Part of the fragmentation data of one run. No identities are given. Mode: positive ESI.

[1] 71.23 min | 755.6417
<masses>608.7809 609.7924 610.7775 624.8573 697.8118 737.0026 737.8773 738.9518</masses>
<heights>9 68 100 4 4 8 36 4</heights>

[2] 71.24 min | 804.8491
<masses>184.0728 267.2675 435.1436 436.1475</masses>
<heights>100 4 8 4</heights>

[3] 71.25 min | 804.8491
<masses>184.1236 435.2654 436.1948 437.2165 505.6186 536.7205 538.7894 576.7756 745.0341 759.0656 770.0829 772.9436 786.9683 787.8903</masses>
<heights>48 18 16 25 9 8 10 10 8 9 26 8 100 44</heights>

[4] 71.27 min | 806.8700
<masses>184.0728 185.0767 217.1209 437.1434 438.1459 788.8503</masses>
<heights>100 6 4 12 9 6</heights>

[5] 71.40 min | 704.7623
<masses>184.0538 284.2855 326.3384 340.3660 380.4209 563.6368 579.3404 646.7055 669.8059 673.9006 675.8873 685.9252 686.8378 687.8140</masses>
<heights>12 46 7 63 22 7 14 9 11 9 8 13 64 100</heights>

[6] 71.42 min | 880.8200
<masses>551.6768 552.6593 553.6559 577.7630 578.7528 579.6959 580.6813 581.6449 605.6962 606.6932 607.6644 608.6296 863.0311 863.9325</masses>
<heights>4 8 7 24 81 100 73 73 14 55 70 3 4 19</heights>

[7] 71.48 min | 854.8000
<masses>551.6639 552.6189 553.5864 579.6545 580.6357 581.6035 582.2415</masses>
<heights>22 66 67 24 83 100 4</heights>

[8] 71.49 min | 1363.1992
<masses>448.3754 680.7186 696.6793 720.3177 728.9462 736.6122 738.7896 749.9626 751.8689 753.9554 780.6953 1287.7903 1331.3988 1345.4644</masses>
<heights>32 32 36 32 66 80 100 31 42 41 52 47 33 75</heights>

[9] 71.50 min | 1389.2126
<masses>751.7896 753.8130 754.7825 755.7458 763.7639 764.8224 766.3369 767.7806 779.8680 781.8877 783.8220 784.7933 1354.4559 1372.4076</masses>
<heights>43 31 37 57 30 65 45 40 38 100 35 29 31 80</heights>

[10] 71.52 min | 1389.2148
<masses>752.0018 752.9049 754.8162 764.9549 766.0505 778.8300 780.8812 781.7848 782.9854 784.6943 798.0165 806.8467 812.8804 1371.3406</masses>
<heights>30 26 27 78 26 36 43 28 40 34 27 46 30 100</heights>

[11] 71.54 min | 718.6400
<masses>351.2357 369.3908 370.3753 371.3784 577.6227 699.8794 700.8036 701.7523</masses>
<heights>6 48 100 63 18 7 11 28</heights>

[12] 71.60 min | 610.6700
<masses>591.9558 592.9384 610.6685</masses>
<heights>54 4 100</heights>

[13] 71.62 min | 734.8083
<masses>184.0382 715.9573 717.0353 717.8584</masses>
<heights>7 6 20 100</heights>

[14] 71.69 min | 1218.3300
<masses>608.6686 609.6724 610.6760</masses>
<heights>50 100 52</heights>

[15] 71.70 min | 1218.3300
<masses>608.8525 609.7859 610.7238</masses>
<heights>53 100 51</heights>

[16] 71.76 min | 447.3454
<masses>85.0892 99.0844 141.0863 148.9358 289.1133 307.1767 429.3806 431.1237</masses>
<heights>20 15 70 6 100 37 4 7</heights>

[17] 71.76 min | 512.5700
<masses>283.2613 339.3812 340.3843 356.3877 357.3910 358.3939</masses>
<heights>4 5 8 21 93 100</heights>

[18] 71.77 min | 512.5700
<masses>358.4441</masses>
<heights>100</heights>

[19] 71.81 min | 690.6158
<masses>95.0850 97.1010 109.1014 111.1171 123.1162 138.0793 184.0728 262.0353 272.7227 282.3212 342.3394 366.3706 648.0024 661.7527</masses>
<heights>64 66 72 64 68 42 100 47 38 40 39 63 44 48</heights>

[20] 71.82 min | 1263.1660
<masses>624.7350 636.6404 638.6390 652.7102 653.7441 658.6644 680.7167 681.8237 995.0286 1008.7615 1203.5110 1205.0710 1233.0563 1245.3668</masses>
<heights>6 5 9 100 11 4 21 9 7 8 14 5 5 19</heights>

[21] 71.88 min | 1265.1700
<masses>555.9282 625.9167 638.7151 639.7977 652.8062 653.6790 654.6761 680.7832 681.8172 682.8099 1043.2965 1205.4259 1220.3303 1247.2426</masses>
<heights>12 13 48 16 57 36 34 20 17 19 13 32 14 100</heights>

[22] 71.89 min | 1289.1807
<masses>543.3452 652.6423 653.6909 654.6913 655.8284 678.7681 679.6782 680.7543 681.7620 682.9075 707.2386 712.8228 1272.3684 1273.2748</masses>
<heights>20 81 61 28 21 32 33 48 49 26 21 20 100 39</heights>

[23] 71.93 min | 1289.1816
<masses>543.2867 652.6851 653.6895 654.6471 678.7612 680.8129 681.7921 682.7561 699.5688 700.8213 702.9109 1089.9170 1211.0000 1271.3352</masses>
<heights>17 61 62 50 48 100 35 23 17 26 20 17 23 75</heights>

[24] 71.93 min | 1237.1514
<masses>600.4326 610.5339 624.6997 652.5742 653.6877 654.8058 680.8553 1075.1771 1137.4077 1161.4159 1179.2407 1209.4259 1219.3640 1220.3916</masses>
<heights>13 15 22 29 17 13 17 12 14 18 26 12 100 24</heights>

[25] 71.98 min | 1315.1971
<masses>678.8584 680.6753 681.7839 683.6851 708.7611 709.7907 711.9094 736.8427 755.8227 977.9385 1132.9193 1266.3024 1270.6113 1298.4937</masses>
<heights>34 98 100 35 60 99 39 42 60 37 32 43 50 96</heights>

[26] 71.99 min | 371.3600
<masses>148.1842 161.1437 162.0998 204.2253 205.2109 216.2199 217.1921 230.2870 244.2546 258.2781 260.3049 261.3134 275.2854 289.3255</masses>
<heights>43 39 50 48 36 60 40 41 100 56 59 73 39 79</heights>

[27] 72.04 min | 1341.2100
<masses>706.7761 730.8674 734.8321 736.7335 737.7223 738.7477 766.8032 780.7906 1204.3036 1243.2897 1281.6322 1282.6514 1305.7723 1323.5507</masses>
<heights>60 40 100 84 52 44 40 39 49 35 47 41 39 51</heights>

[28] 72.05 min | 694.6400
<masses>327.3122 356.3767 357.4103 369.3620 370.3975 371.3820 566.8008 630.8212 676.0482 676.7982 677.7820</masses>
<heights>3 19 10 38 100 67 3 15 8 15 30</heights>

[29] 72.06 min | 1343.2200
<masses>100.0740 106.8916 407.6972 430.8340 654.5811 680.5673 708.6069 734.6157 736.6344 782.6873 900.7179 916.5663 1158.5697 1176.1553</masses>
<heights>5 6 5 5 5 6 38 12 100 6 5 5 5 5</heights>

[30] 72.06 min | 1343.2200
<masses>610.7994 680.8087 706.7887 708.6705 722.7910 734.8352 736.0212 736.8318 737.7437 740.7861 762.9332 766.8390 1325.5593 1326.4580</masses>
<heights>3 3 6 37 6 19 11 100 8 4 5 8 7 5</heights>

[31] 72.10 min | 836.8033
<masses>109.1014 124.9995 135.0792 184.0729 563.5018</masses>
<heights>4 4 3 100 3</heights>

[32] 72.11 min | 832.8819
<masses>95.0849 97.1004 109.1013 124.9998 184.0730 185.0766 203.1393 538.5802 758.8568 814.8789</masses>
<heights>4 4 4 5 100 7 3 4 4 5</heights>

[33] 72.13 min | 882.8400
<masses>552.6621 553.6440 579.7184 580.7141 581.6321 582.3200 607.7149 608.6878 609.6620</masses>
<heights>5 4 29 97 100 3 7 29 36</heights>

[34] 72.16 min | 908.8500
<masses>552.6199 578.6648 579.6813 580.6486 581.6860 605.7390 606.7188 607.6807 608.6926 609.6814 633.6967 634.7040 635.7173 891.9639</masses>
<heights>3 10 14 12 12 26 90 100 31 33 4 15 19 12</heights>

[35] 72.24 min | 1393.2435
<masses>764.8793 765.9014 766.9338 767.8740 769.8890 782.8401 783.8601 790.7194 791.9236 792.9774 809.9037 1334.3853 1349.7219 1376.5780</masses>
<heights>40 77 45 84 50 41 62 44 48 40 36 49 32 100</heights>

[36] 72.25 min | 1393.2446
<masses>764.7904 765.8661 766.8252 782.0037 782.9086 784.6588 788.8727 790.8416 832.9332 1333.4587 1348.1476 1374.6681 1375.5223 1376.4675</masses>
<heights>47 91 100 34 46 21 16 79 16 18 17 34 53 27</heights>

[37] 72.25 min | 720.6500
<masses>97.1010 109.1010 123.1170 184.0729 282.3145 300.3247 338.3770 351.2301 352.2335 352.3915 356.3879 590.6221</masses>
<heights>5 5 5 100 5 16 8 4 4 5 15 3</heights>

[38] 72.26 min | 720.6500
<masses>184.1720 351.2823 352.4344 353.3532 369.4297 370.4460 371.4238 579.6875 590.7771 605.6536 688.6722 702.0109 702.8300 703.8191</masses>
<heights>7 7 4 6 44 100 56 5 4 5 4 6 17 47</heights>

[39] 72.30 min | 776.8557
<masses>370.4376 392.3900 757.9993 759.0557 759.9417</masses>
<heights>5 8 4 27 100</heights>

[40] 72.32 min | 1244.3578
<masses>296.3304 324.3617 352.3930 590.6589 608.6694 618.6896 636.7006</masses>
<heights>12 11 22 7 96 8 100</heights>

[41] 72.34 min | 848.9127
<masses>184.0898 201.1919 547.6693 549.5817 551.5991 575.6107 577.5854 603.7358 788.6528 796.0913 812.8951 814.0537 830.9631 831.9747</masses>
<heights>4 4 6 57 19 51 51 11 5 11 4 32 51 100</heights>

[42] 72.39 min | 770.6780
<masses>369.4117 574.7374 629.7131 636.8145 637.8759 638.8427 639.8463 672.9849 686.9700 751.9386 752.9641 753.8516</masses>
<heights>44 3 12 3 33 100 81 3 4 10 23 23</heights>

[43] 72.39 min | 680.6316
<masses>282.3154 310.3470 324.3346 338.3774 339.3820 356.3876 357.3911 358.3927 366.4102 492.5493 520.5786 590.6595 604.6772 606.6929</masses>
<heights>29 29 16 66 28 81 100 18 14 80 27 25 15 23</heights>

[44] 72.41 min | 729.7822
<masses>432.4884 435.5245 460.5558 463.5349 477.5752 505.5898 519.6791 603.7634 645.7977 673.8137 702.8688 710.9386 711.8665 713.8115</masses>
<heights>13 11 20 10 17 10 11 11 12 11 28 11 100 14</heights>

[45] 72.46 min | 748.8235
<masses>184.0729 216.2314 240.2696 244.2630 268.3001 272.2943 282.3146 296.3304 300.3254 328.3586 356.3879 381.2749 730.8174 748.8273</masses>
<heights>66 3 2 7 4 17 3 5 20 3 13 2 5 100</heights>

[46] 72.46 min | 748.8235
<masses>184.0791 272.3005 300.3631 364.3399 381.3394 385.3669 607.6992 730.8583 731.8876</masses>
<heights>9 7 11 8 100 4 3 32 37</heights>

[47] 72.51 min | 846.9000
<masses>184.0155 429.4318 430.4962 491.6880 547.5930 575.6924 661.7435 733.9423 786.8450 789.0381 793.8777 812.0232 828.8507 829.9839</masses>
<heights>12 6 5 4 7 8 11 18 5 5 5 17 50 100</heights>

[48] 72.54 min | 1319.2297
<masses>680.8368 682.7261 695.9368 708.8529 709.7900 735.8906 736.8271 738.5604 950.7865 1061.2249 1176.0659 1246.5546 1259.4907 1301.4340</masses>
<heights>15 7 8 87 18 8 100 20 11 8 12 13 14 24</heights>

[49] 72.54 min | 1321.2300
<masses>616.7808 681.8600 694.7706 709.7249 711.1685 712.7852 727.6110 736.7383 737.7683 1121.7312 1208.3969 1261.3544 1302.4779 1303.4912</masses>
<heights>12 13 100 15 15 15 11 31 16 12 10 14 13 45</heights>

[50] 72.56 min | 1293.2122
<masses>653.7889 666.6414 681.8723 709.8356 710.8318 1039.9869 1041.0325 1041.9962 1043.0895 1061.0709 1081.8983 1083.0007 1234.4979 1276.4302</masses>
<heights>25 30 22 37 26 26 29 100 27 22 45 20 42 76</heights>

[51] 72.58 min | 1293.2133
<masses>654.6935 666.7291 680.7887 681.8083 682.7339 708.8010 709.8077 710.8440 1041.8312 1081.9547 1233.2357 1257.6808 1275.4208 1276.3654</masses>
<heights>14 16 24 32 34 22 50 30 26 14 19 15 100 15</heights>

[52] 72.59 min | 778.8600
<masses>356.4346 370.4028 387.4034 392.3951 637.7292 743.8813 759.9640 761.0211 761.9138</masses>
<heights>13 4 7 16 6 11 8 39 100</heights>

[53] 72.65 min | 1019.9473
<masses>369.3947 649.6865 651.7563 663.7578 689.7473 697.8136 703.8350 717.8195 731.7999 737.8384 743.7911 757.8135 811.8838 1002.0800</masses>
<heights>100 23 68 15 25 19 16 13 27 46 14 13 12 24</heights>

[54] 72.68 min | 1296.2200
<masses>669.8291 694.8358 706.7803 713.7457 735.8347 736.9563 737.8368 1042.1184 1044.0140 1044.9443 1126.9695 1209.9768 1278.6752 1280.1193</masses>
<heights>34 30 31 28 42 75 63 60 30 33 32 28 100 28</heights>

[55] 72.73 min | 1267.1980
<masses>505.4698 638.6633 655.5568 656.6003 657.5851 678.7245 680.8243 709.1901 1014.8260 1127.2198 1207.4093 1208.2578 1231.5852 1249.3936</masses>
<heights>18 42 18 33 19 32 67 24 18 19 30 22 29 100</heights>

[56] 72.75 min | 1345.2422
<masses>694.7729 709.8186 710.8099 721.0411 734.7930 735.7305 736.7516 737.9062 741.8540 762.8250 763.9445 764.9895 769.7302 1328.5659</masses>
<heights>12 34 21 18 60 76 100 93 19 13 22 15 13 48</heights>

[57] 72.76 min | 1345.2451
<masses>694.8337 708.7722 709.8318 710.7137 734.8110 736.8214 737.7495 738.7152 740.9600 762.8773 768.7993 1300.0691 1326.5807 1327.6490</masses>
<heights>11 19 13 16 56 100 18 16 16 11 9 10 11 36</heights>

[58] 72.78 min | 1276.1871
<masses>637.3412 637.9658 638.9141 639.8381 640.8009 641.6793 666.7220 667.7079 700.6571 742.7901 1223.1902 1230.6407 1241.2468 1258.5667</masses>
<heights>24 50 100 77 12 12 36 15 10 9 16 15 50 90</heights>

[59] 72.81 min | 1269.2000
<masses>664.8828 666.7607 680.7425 681.6335 682.7458 692.8307 694.0401 694.8337 708.7764 737.0200 1017.1138 1233.4991 1251.3934 1252.3966</masses>
<heights>24 55 33 12 11 14 16 14 72 17 16 31 100 29</heights>

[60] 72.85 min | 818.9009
<masses>506.7818 534.7880 562.8712 563.8935 590.8707 801.1786 802.1708</masses>
<heights>15 18 50 4 16 100 21</heights>

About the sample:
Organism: Homo sapiens
Acquired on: LTQ Orbitrap Velos
Sample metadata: material: primary lung fibroblasts; time: 48 h; method: lipidomics LC-MS/MS, HSST3 column, positive mode; treatment: icMERS-CoV infection
Project: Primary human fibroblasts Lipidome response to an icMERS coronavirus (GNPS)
